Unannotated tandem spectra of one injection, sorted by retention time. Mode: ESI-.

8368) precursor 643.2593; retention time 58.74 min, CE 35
#MZ	RelativeIntensity
600.3718	1.00
599.2209	0.06
610.3257	0.01
625.7337	0.01
560.3531	0.01

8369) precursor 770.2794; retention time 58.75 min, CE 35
#MZ	RelativeIntensity
596.3813	1.00
752.3536	0.52
652.3069	0.48
670.3143	0.48
738.2459	0.31
638.4172	0.27
720.3438	0.20
734.2800	0.18
658.3715	0.08
476.1727	0.08
620.3336	0.07
306.2852	0.07
710.4108	0.07
624.1302	0.06
708.3259	0.06
660.3966	0.05
690.5099	0.05
497.3978	0.05
594.4272	0.05
702.0825	0.05
726.2498	0.05
576.3207	0.04
272.1307	0.04
684.1132	0.04
726.8724	0.04
545.8701	0.04
694.3643	0.04
608.3137	0.03
475.5323	0.03
254.1466	0.03
562.5251	0.03
561.7232	0.03
634.3041	0.03
654.7169	0.03
602.6114	0.02
554.1903	0.02

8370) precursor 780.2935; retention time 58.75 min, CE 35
#MZ	RelativeIntensity
762.3502	1.00
504.3271	0.62
486.1846	0.49
746.3987	0.48
728.4594	0.42
651.3636	0.34
375.2308	0.24
452.3646	0.13
323.2305	0.10
288.1047	0.09
684.4080	0.08
470.2719	0.08
710.2990	0.08
736.4281	0.07
434.1509	0.07
468.2818	0.06
442.1264	0.06
727.8257	0.06
659.3422	0.05
254.0071	0.05
341.0755	0.05
617.3873	0.04
627.3112	0.04
306.0681	0.04
383.2774	0.03
702.2812	0.03
582.1939	0.02
641.4431	0.02
620.3995	0.02
473.2494	0.02
364.3473	0.02
460.4757	0.02
408.0503	0.02
733.9005	0.02
541.5262	0.02
271.9924	0.02

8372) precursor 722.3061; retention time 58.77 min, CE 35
#MZ	RelativeIntensity
306.1174	1.00
703.5646	0.26
678.3058	0.18
704.4811	0.16
659.4432	0.14
662.4974	0.14
674.2877	0.14
575.5302	0.13
660.7924	0.13
254.1849	0.12
646.5274	0.12
449.2888	0.12
589.2918	0.11
604.3093	0.11
696.5646	0.10
549.4083	0.09
272.2827	0.09
318.2573	0.09
692.3235	0.09
255.3109	0.09
677.4213	0.08
594.4168	0.08
638.5538	0.08
592.4601	0.08
505.8564	0.07
310.0639	0.07
576.2164	0.06
465.3348	0.06
510.3083	0.06
644.5776	0.06
676.2963	0.05
701.3815	0.05
620.2330	0.05
633.9270	0.05
533.3707	0.05
513.5000	0.05

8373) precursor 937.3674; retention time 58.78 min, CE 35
#MZ	RelativeIntensity
664.2709	1.00
665.3594	0.93
272.1306	0.40
808.4218	0.24
809.3314	0.18
391.2912	0.16
630.2771	0.11
392.3481	0.09
273.1827	0.08
631.2001	0.08
920.4572	0.06
919.7615	0.04
919.0023	0.04
535.4646	0.04
894.5037	0.03
679.3148	0.03
306.0558	0.02
663.6500	0.02
357.1812	0.02
536.3391	0.02
499.5923	0.01
646.9991	0.01
906.7184	0.01
892.2917	0.01
646.0526	0.01
307.2688	0.01
722.5199	0.01
358.2096	0.01
340.2555	0.01

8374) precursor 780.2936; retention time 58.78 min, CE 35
#MZ	RelativeIntensity
762.3079	1.00
504.2603	0.72
728.2767	0.53
746.4243	0.49
486.2647	0.40
375.1548	0.32
651.3148	0.26
684.4189	0.14
452.2308	0.14
288.0162	0.11
254.0235	0.11
659.3281	0.11
506.3228	0.10
442.2610	0.09
306.2064	0.09
323.1259	0.08
736.1179	0.08
470.2263	0.06
408.1711	0.06
710.4044	0.06
468.3251	0.05
599.2938	0.05
702.4874	0.05
390.3827	0.05
373.3163	0.04
633.2645	0.04
620.3897	0.04
357.0150	0.03
308.0792	0.03
617.4445	0.03
275.2940	0.03
346.3249	0.03
489.4281	0.03
434.3618	0.03
365.2663	0.03
749.5823	0.03

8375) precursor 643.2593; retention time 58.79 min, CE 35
#MZ	RelativeIntensity
600.4838	1.00
599.7864	0.22
625.6335	0.03
598.6108	0.02

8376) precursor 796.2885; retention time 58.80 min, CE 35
#MZ	RelativeIntensity
504.2308	1.00
505.2705	0.78
780.3630	0.66
779.2514	0.56
506.2047	0.38
486.2601	0.36
375.1576	0.30
487.2392	0.28
538.2832	0.25
539.3056	0.24
540.2086	0.24
763.2980	0.24
669.3529	0.16
470.2260	0.14
745.3822	0.13
376.2475	0.12
453.3980	0.12
744.3560	0.11
471.5289	0.10
546.2665	0.10
522.2252	0.10
452.1674	0.09
643.1998	0.09
323.1529	0.09
488.2524	0.09
746.2849	0.09
377.1957	0.09
521.2833	0.09
254.0069	0.08
409.1550	0.08
520.1982	0.08
289.1636	0.08
306.2336	0.08
753.5568	0.07
668.5599	0.07
431.0690	0.07

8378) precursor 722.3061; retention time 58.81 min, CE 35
#MZ	RelativeIntensity
306.1838	1.00
662.4856	0.31
678.6354	0.17
254.2252	0.12
704.0713	0.12
688.7431	0.11
506.5289	0.11
626.4884	0.10
704.7436	0.08
570.2833	0.08
493.3229	0.08
524.2599	0.07
677.9680	0.07
538.7346	0.07
477.5618	0.06
546.2262	0.06
661.8306	0.06
695.5795	0.06
700.0203	0.06
568.2209	0.06
416.3069	0.05
449.4730	0.05
559.2977	0.05
575.3168	0.05
679.3661	0.05
340.2382	0.05
686.3250	0.05
673.4238	0.04
256.1994	0.04
588.1179	0.04
545.2565	0.04
229.1303	0.04
703.1774	0.04
255.3078	0.04
606.0908	0.04
495.2047	0.03

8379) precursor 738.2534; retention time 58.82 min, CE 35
#MZ	RelativeIntensity
403.2501	1.00
721.1429	0.41
447.2383	0.33
639.4980	0.32
621.3900	0.24
369.2347	0.22
638.8288	0.19
695.3373	0.16
385.2230	0.13
325.1378	0.12
481.1818	0.12
565.2490	0.11
240.1975	0.11
306.1136	0.10
359.1758	0.09
677.3227	0.09
351.3610	0.07
257.0540	0.06
703.2654	0.06
307.0775	0.06
274.1581	0.05
272.2196	0.04
577.3800	0.03
563.2609	0.03
661.3286	0.03
566.0261	0.03
480.0680	0.03
533.1983	0.03
693.2796	0.02
413.2661	0.02
603.1606	0.02
489.3018	0.02
429.1071	0.02
708.6313	0.02
610.2104	0.02
643.6665	0.02

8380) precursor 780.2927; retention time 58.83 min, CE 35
#MZ	RelativeIntensity
728.3433	1.00
762.2963	0.98
504.2339	0.63
746.4046	0.52
486.3193	0.32
375.1881	0.26
651.3912	0.24
659.3663	0.15
684.5281	0.13
710.3851	0.13
288.1829	0.12
744.2302	0.12
442.2961	0.11
460.3760	0.10
452.2640	0.09
408.2353	0.09
306.0193	0.08
666.1788	0.07
470.3797	0.07
702.4385	0.07
736.3074	0.07
712.2833	0.06
434.4625	0.06
693.4209	0.05
506.3177	0.05
718.3868	0.05
323.2390	0.04
706.8083	0.04
620.4395	0.04
404.2917	0.03
622.5534	0.03
468.1638	0.03
743.2819	0.03
346.2530	0.03
328.1749	0.03
382.4104	0.03

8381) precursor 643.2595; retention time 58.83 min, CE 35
#MZ	RelativeIntensity
600.3854	1.00
514.8199	0.03
599.4139	0.02
598.7486	0.02
602.0778	0.02
483.3635	0.02
626.1450	0.01
305.1279	0.01
601.0336	0.01

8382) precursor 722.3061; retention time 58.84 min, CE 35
#MZ	RelativeIntensity
679.4383	1.00
306.1609	0.56
703.8795	0.35
547.0339	0.33
676.6032	0.30
307.2421	0.30
661.2479	0.29
700.9339	0.22
705.2827	0.20
648.9128	0.20
591.2054	0.19
687.1413	0.19
627.2579	0.17
272.1315	0.17
647.5285	0.15
660.4286	0.14
613.7250	0.14
417.3575	0.13
256.1034	0.13
476.2866	0.11
650.4332	0.11
431.3057	0.10
715.1378	0.10
557.4034	0.08
450.4057	0.08
569.7940	0.08
527.5103	0.08
518.5042	0.08
558.2041	0.07
593.2578	0.07
461.2320	0.06
635.2599	0.06
510.3162	0.06
536.0633	0.06
393.4302	0.05
507.3817	0.05

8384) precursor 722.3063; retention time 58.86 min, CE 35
#MZ	RelativeIntensity
306.0062	1.00
307.0895	0.47
679.0512	0.47
677.2809	0.20
661.4382	0.19
289.0358	0.17
705.4352	0.15
630.3607	0.13
584.2009	0.11
531.9841	0.11
416.3061	0.09
304.0085	0.09
272.2303	0.08
635.1967	0.08
269.2326	0.08
399.1442	0.08
494.7202	0.07
565.5176	0.07
255.1125	0.07
465.3173	0.06
497.3931	0.06
662.7355	0.06
478.3603	0.06
203.8764	0.06
374.2858	0.06
492.6714	0.05
504.5032	0.05
704.3557	0.05
347.1857	0.05
639.1707	0.05
448.7296	0.05
660.4980	0.04
403.3059	0.04
662.1319	0.04
461.5155	0.04
573.4511	0.04

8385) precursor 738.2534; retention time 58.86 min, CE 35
#MZ	RelativeIntensity
403.1642	1.00
721.3315	0.44
639.2366	0.36
621.2414	0.30
447.1918	0.25
307.2457	0.14
695.4361	0.13
385.2645	0.13
565.1857	0.12
369.3530	0.11
481.3170	0.10
677.3033	0.09
620.0572	0.09
325.0797	0.07
291.2406	0.07
351.2111	0.07
577.3483	0.06
359.0623	0.06
679.1509	0.05
306.1280	0.05
633.3876	0.05
659.2720	0.04
661.3996	0.04
523.2155	0.04
563.3481	0.04
638.4127	0.03
707.2227	0.03
429.1005	0.03
257.1657	0.03
705.2573	0.03
240.1466	0.03
603.2225	0.03
395.1524	0.02
231.1781	0.02
643.1617	0.02
413.2433	0.02

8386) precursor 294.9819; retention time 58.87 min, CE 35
#MZ	RelativeIntensity
231.0269	1.00
277.0281	0.05
280.1328	0.01
251.2789	0.01

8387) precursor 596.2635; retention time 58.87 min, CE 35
#MZ	RelativeIntensity
272.1807	1.00
564.3865	0.76
254.1100	0.68
323.2912	0.24
578.1799	0.23
306.1508	0.21
435.3621	0.18
291.1660	0.16
550.1631	0.15
179.0490	0.13
468.3710	0.12
210.1011	0.12
546.2335	0.11
482.4064	0.09
406.1924	0.09
516.2451	0.09
552.2576	0.09
520.2015	0.08
372.2429	0.08
533.2873	0.06
500.3871	0.06
518.3937	0.06
510.8397	0.06
368.2131	0.05
528.9259	0.05
442.4015	0.05
226.0267	0.05
534.3505	0.05
506.2982	0.04
504.2250	0.04
434.7115	0.04
536.3871	0.04
390.2513	0.04
373.3982	0.04
553.2253	0.04
310.3725	0.04

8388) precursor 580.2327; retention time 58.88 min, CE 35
#MZ	RelativeIntensity
306.1182	1.00
272.1690	0.73
254.0686	0.53
307.2203	0.46
562.1597	0.36
451.1535	0.09
179.1370	0.08
289.0412	0.08
553.6223	0.08
428.2945	0.08
288.1407	0.06
397.2582	0.06
366.3483	0.06
277.2516	0.06
470.3316	0.06
483.8151	0.06
304.3381	0.05
268.9118	0.05
273.1691	0.05
456.9083	0.04
447.4387	0.04
169.0575	0.04
238.0991	0.04
303.1572	0.04
492.3071	0.03
430.1187	0.03
254.9857	0.03
372.3436	0.03
390.0222	0.03
440.4601	0.03
211.9743	0.03
228.1142	0.03
252.1815	0.02
211.1024	0.02
325.7941	0.02
353.1680	0.02

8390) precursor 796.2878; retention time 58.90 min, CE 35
#MZ	RelativeIntensity
504.2625	1.00
778.2205	0.76
486.1696	0.45
538.3185	0.34
375.2725	0.29
667.4438	0.19
744.4087	0.18
452.2846	0.17
762.2717	0.17
417.1300	0.10
442.0799	0.10
470.3610	0.09
288.1691	0.09
520.3276	0.09
752.4213	0.08
760.3823	0.07
254.0632	0.07
357.2132	0.07
468.2462	0.06
306.1671	0.06
408.2073	0.06
383.3768	0.06
323.2120	0.06
341.2055	0.05
434.2271	0.05
426.1870	0.05
488.1694	0.04
700.4437	0.04
751.1495	0.04
460.1272	0.03
390.1782	0.03
726.3937	0.03
272.0621	0.03
290.3359	0.03
615.4496	0.03
642.1658	0.03

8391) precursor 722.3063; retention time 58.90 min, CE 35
#MZ	RelativeIntensity
306.0724	1.00
679.3212	0.42
307.1667	0.41
272.2169	0.39
705.3522	0.36
701.4507	0.20
627.2361	0.19
663.3572	0.18
351.0177	0.18
403.3372	0.17
680.4656	0.16
561.4555	0.15
525.2670	0.14
449.1735	0.13
700.7710	0.13
662.2342	0.12
676.4874	0.11
707.3168	0.10
502.1693	0.09
667.3915	0.08
577.2425	0.08
654.9894	0.08
713.6320	0.08
689.5775	0.08
691.5367	0.07
687.2436	0.07
288.1317	0.06
377.6621	0.06
678.6548	0.06
385.2177	0.06
659.1638	0.06
641.6341	0.06
677.4169	0.06
333.3869	0.06
703.3973	0.06
617.3122	0.06

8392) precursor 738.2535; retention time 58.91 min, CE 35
#MZ	RelativeIntensity
403.2586	1.00
721.3173	0.59
447.2493	0.40
695.3549	0.34
565.3932	0.27
639.3951	0.21
621.3232	0.20
369.1904	0.15
306.1793	0.11
677.1637	0.11
481.3643	0.11
414.3262	0.10
351.2101	0.10
385.2863	0.09
703.4246	0.09
413.1242	0.08
659.2643	0.07
359.2940	0.07
325.3254	0.06
620.6137	0.06
240.2635	0.06
705.4009	0.06
564.4268	0.05
360.1541	0.05
610.2011	0.05
577.5077	0.05
307.2188	0.04
709.1977	0.04
638.2952	0.04
679.2990	0.04
231.1325	0.04
257.1799	0.03
547.4454	0.03
465.1774	0.03
437.2958	0.03
603.3043	0.03

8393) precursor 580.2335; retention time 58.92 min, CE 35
#MZ	RelativeIntensity
306.1732	1.00
272.1369	0.58
307.1420	0.40
254.1462	0.32
562.2294	0.28
428.2551	0.10
288.1007	0.10
458.4972	0.06
484.2433	0.06
178.8610	0.05
210.0723	0.05
518.3401	0.05
304.2213	0.05
286.0603	0.04
366.2568	0.04
520.4211	0.04
533.2531	0.04
457.0959	0.04
548.1531	0.04
329.3806	0.04
553.0294	0.03
436.2705	0.03
534.2985	0.03
414.3302	0.03
536.0059	0.03
424.9572	0.03
245.1498	0.03
528.3832	0.03
409.2510	0.03
519.4894	0.02
546.4181	0.02
516.1461	0.02
194.9707	0.02
544.2133	0.02
291.0374	0.02
382.0501	0.02

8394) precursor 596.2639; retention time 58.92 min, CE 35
#MZ	RelativeIntensity
272.1747	1.00
564.2542	0.44
254.1349	0.41
323.2470	0.39
482.5029	0.15
306.2598	0.15
578.2806	0.15
546.2448	0.14
577.2055	0.13
467.4316	0.09
288.2421	0.08
517.4532	0.07
210.2623	0.07
468.3168	0.07
435.3853	0.06
291.2014	0.06
178.9791	0.05
560.4116	0.05
398.2802	0.05
574.3443	0.05
396.9814	0.05
534.2310	0.05
490.7493	0.05
424.1296	0.04
231.0126	0.04
552.4886	0.04
521.7055	0.04
575.7484	0.04
416.2543	0.03
303.8951	0.03
492.2469	0.03
537.5025	0.03
392.2713	0.03
297.3652	0.03
536.0870	0.03
290.2322	0.03

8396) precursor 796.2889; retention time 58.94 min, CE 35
#MZ	RelativeIntensity
778.3260	1.00
504.2231	0.80
486.2891	0.48
375.2357	0.35
538.2579	0.31
744.3884	0.25
667.2175	0.19
452.2050	0.14
762.3328	0.14
470.2053	0.11
323.1437	0.10
306.1229	0.08
642.1777	0.07
442.2799	0.07
417.2906	0.07
341.1850	0.07
254.1841	0.07
520.2413	0.06
460.2144	0.06
288.0054	0.05
373.3170	0.05
426.2704	0.05
357.1741	0.04
408.4050	0.04
468.1852	0.04
434.2642	0.04
615.4249	0.04
734.4465	0.04
664.7388	0.03
390.2336	0.03
662.4900	0.03
752.3087	0.03
236.1488	0.03
407.7595	0.02
675.2142	0.02
633.1630	0.02

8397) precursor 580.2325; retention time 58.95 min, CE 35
#MZ	RelativeIntensity
306.0669	1.00
272.1502	0.46
307.1767	0.35
254.0595	0.25
562.3071	0.15
210.0791	0.07
179.0402	0.07
466.4393	0.06
451.3682	0.06
484.3571	0.05
428.1714	0.05
561.6225	0.05
330.3003	0.05
288.0812	0.04
410.0253	0.04
536.3155	0.04
452.2708	0.04
518.4081	0.03
325.3618	0.03
544.3025	0.03
357.3733	0.03
507.4081	0.03
535.4482	0.03
502.3427	0.02
192.2460	0.02
303.1594	0.02
436.4890	0.02
304.1064	0.02
287.3040	0.02
355.7320	0.02
339.8282	0.02
207.8210	0.02
414.6749	0.02
446.4464	0.02
322.0452	0.02
534.0453	0.02

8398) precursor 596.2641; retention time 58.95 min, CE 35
#MZ	RelativeIntensity
272.1206	1.00
254.0932	0.67
564.2830	0.43
323.2889	0.33
578.3864	0.25
306.1465	0.25
210.0309	0.23
179.1025	0.11
467.3063	0.11
552.2367	0.11
468.3617	0.08
288.1349	0.08
546.3166	0.07
450.2392	0.05
533.3268	0.04
442.1535	0.04
372.2674	0.04
253.3053	0.04
388.0046	0.04
246.8488	0.04
245.1670	0.04
434.3167	0.03
551.4141	0.03
371.3792	0.03
430.2521	0.03
518.4369	0.03
339.3372	0.03
373.2191	0.03
291.3360	0.03
553.8771	0.03
387.2849	0.03
435.5053	0.03
369.3293	0.03
286.1245	0.03
486.5543	0.02
406.3673	0.02

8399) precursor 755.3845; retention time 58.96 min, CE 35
#MZ	RelativeIntensity
711.5593	1.00
737.1031	0.03

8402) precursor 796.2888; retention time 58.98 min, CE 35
#MZ	RelativeIntensity
778.2443	1.00
504.1989	0.98
486.2379	0.47
375.2180	0.31
538.1902	0.30
744.3097	0.25
667.2628	0.19
762.5165	0.16
341.2102	0.11
520.3109	0.10
442.2446	0.10
470.3322	0.09
452.1644	0.09
460.2846	0.08
288.1310	0.08
752.3499	0.07
254.1223	0.07
408.3777	0.07
390.3270	0.07
306.1502	0.06
642.2215	0.06
323.2553	0.05
760.3056	0.05
417.2374	0.05
434.2249	0.05
415.9590	0.04
429.1048	0.04
346.1069	0.04
649.2545	0.04
468.3961	0.04
506.3571	0.03
424.2058	0.03
713.3937	0.03
279.0002	0.03
633.4216	0.03
705.3730	0.03

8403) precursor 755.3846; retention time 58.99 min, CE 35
#MZ	RelativeIntensity
711.5413	1.00
737.2730	0.03

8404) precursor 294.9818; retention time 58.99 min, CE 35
#MZ	RelativeIntensity
231.0161	1.00

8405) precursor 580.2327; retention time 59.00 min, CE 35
#MZ	RelativeIntensity
306.0701	1.00
253.1007	0.87
307.1491	0.67
563.0549	0.37
272.0819	0.35
254.0898	0.21
308.2660	0.20
273.1227	0.20
367.2368	0.12
270.9610	0.11
483.3200	0.10
289.1680	0.10
451.8726	0.10
537.2444	0.10
485.3994	0.08
255.1457	0.08
533.1270	0.07
518.4653	0.06
355.2300	0.06
225.1845	0.06
529.7264	0.05
487.4088	0.05
290.2164	0.05
359.3101	0.05
523.0826	0.05
561.3826	0.04
477.3954	0.04
519.1879	0.04
288.1355	0.04
210.1814	0.04
339.2228	0.04
466.3808	0.04
175.8859	0.04
178.9488	0.03
385.1158	0.03
325.1541	0.03

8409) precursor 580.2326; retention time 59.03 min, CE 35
#MZ	RelativeIntensity
306.0892	1.00
307.1938	0.92
253.1543	0.54
272.1473	0.29
563.2634	0.22
533.3227	0.17
273.0477	0.17
254.1887	0.12
367.0541	0.12
255.2431	0.11
210.0619	0.08
534.9927	0.08
562.3053	0.07
270.9258	0.07
358.9220	0.06
427.3098	0.05
288.1326	0.05
467.4130	0.04
289.1981	0.04
421.0487	0.04
485.3441	0.04
429.3405	0.04
399.4202	0.04
484.2198	0.04
537.4153	0.04
428.2385	0.04
433.1592	0.03
280.2507	0.03
510.2271	0.03
178.0055	0.03
473.3578	0.03
349.8607	0.03
322.2078	0.03
370.2248	0.03
326.2775	0.03
465.7211	0.03

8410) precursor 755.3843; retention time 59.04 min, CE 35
#MZ	RelativeIntensity
711.4468	1.00
737.2910	0.02
669.6656	0.02

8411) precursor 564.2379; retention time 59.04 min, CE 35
#MZ	RelativeIntensity
270.1531	1.00
269.0793	0.54
432.2529	0.42
272.1383	0.38
420.3663	0.38
306.0106	0.36
546.2762	0.26
254.2139	0.24
444.1327	0.23
291.1120	0.13
268.1704	0.13
534.1534	0.12
512.2813	0.11
179.1300	0.10
277.3086	0.09
312.1515	0.08
530.4760	0.08
288.2332	0.08
401.3030	0.07
520.2180	0.07
486.4548	0.06
501.2725	0.06
433.1838	0.06
547.3868	0.06
468.0005	0.05
228.1236	0.04
210.2453	0.04
536.1884	0.04
350.1241	0.04
252.9747	0.03
426.0955	0.03
335.4041	0.03
376.3179	0.03
548.9366	0.03
502.0667	0.03
225.8300	0.03

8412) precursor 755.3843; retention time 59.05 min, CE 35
#MZ	RelativeIntensity
712.5203	1.00
694.5773	0.03
705.9832	0.03
720.3774	0.03
580.1548	0.03
413.7689	0.02
692.2884	0.02
738.4124	0.02
724.3047	0.02
670.8017	0.02
666.5065	0.01
606.3823	0.01
626.8737	0.01
668.6425	0.01
369.2921	0.01
660.2164	0.01
638.3795	0.01

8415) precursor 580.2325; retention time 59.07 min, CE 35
#MZ	RelativeIntensity
306.1119	1.00
307.1476	0.61
253.0811	0.31
272.1844	0.23
254.0797	0.17
563.2846	0.10
308.3514	0.10
273.2851	0.09
255.0612	0.09
562.4280	0.08
288.1479	0.08
225.0782	0.06
535.4385	0.05
485.4893	0.04
289.1280	0.04
467.3869	0.04
519.2263	0.03
331.1987	0.03
178.9970	0.03
403.3625	0.03
451.3867	0.03
551.1672	0.03
351.1229	0.03
436.3391	0.03
544.6286	0.03
210.0266	0.03
505.3884	0.03
477.3108	0.02
176.0000	0.02
271.3285	0.02
435.3392	0.02
459.3104	0.02
434.1240	0.02
180.0646	0.02
304.2417	0.02
192.1635	0.02

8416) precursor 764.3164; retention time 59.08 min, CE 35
#MZ	RelativeIntensity
506.3140	1.00
488.2025	0.12
472.1669	0.04
746.3475	0.04
720.3765	0.04
454.3456	0.03
256.1706	0.03

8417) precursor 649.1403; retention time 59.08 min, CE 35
#MZ	RelativeIntensity
605.2371	1.00
603.4083	0.04
630.8373	0.03
629.5616	0.03
467.3201	0.03
272.1374	0.02
585.6664	0.02
375.0873	0.02
590.4031	0.02
457.3015	0.02
613.3947	0.02
596.2245	0.02
617.2381	0.01
460.2801	0.01
344.0211	0.01
370.9453	0.01
471.5677	0.01
299.1569	0.01
319.2646	0.01
553.1650	0.01
519.1409	0.01
353.2201	0.01
465.2085	0.01
529.2434	0.01
631.5325	0.01

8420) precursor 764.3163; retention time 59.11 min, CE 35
#MZ	RelativeIntensity
506.2401	1.00
488.3277	0.12
256.0876	0.05
472.2365	0.04
746.4581	0.03
454.2342	0.03
720.5602	0.02
238.1802	0.01

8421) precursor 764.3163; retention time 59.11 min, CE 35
#MZ	RelativeIntensity
506.2537	1.00
507.2431	0.97
489.2562	0.13
747.5092	0.10
488.1797	0.10
256.1669	0.07
472.3495	0.06
721.5236	0.05
455.3178	0.04
746.7908	0.03
257.0416	0.03
454.2272	0.03
720.8556	0.03
669.3377	0.02
344.3104	0.02
703.5032	0.02
473.3214	0.01
238.1637	0.01
239.2101	0.01
593.3058	0.01
343.1795	0.01
471.4337	0.01
377.1170	0.01
713.3974	0.01

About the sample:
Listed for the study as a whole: Petroselinum crispum, blank sample
MS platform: LTQ-FT (Thermo Fisher Scientific)
Sample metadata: organism: Petroselinum crispum; treatment: cultivation shelf grown; cultivar: Paramount; tissue: root
Data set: LC-MS analysis of parsley
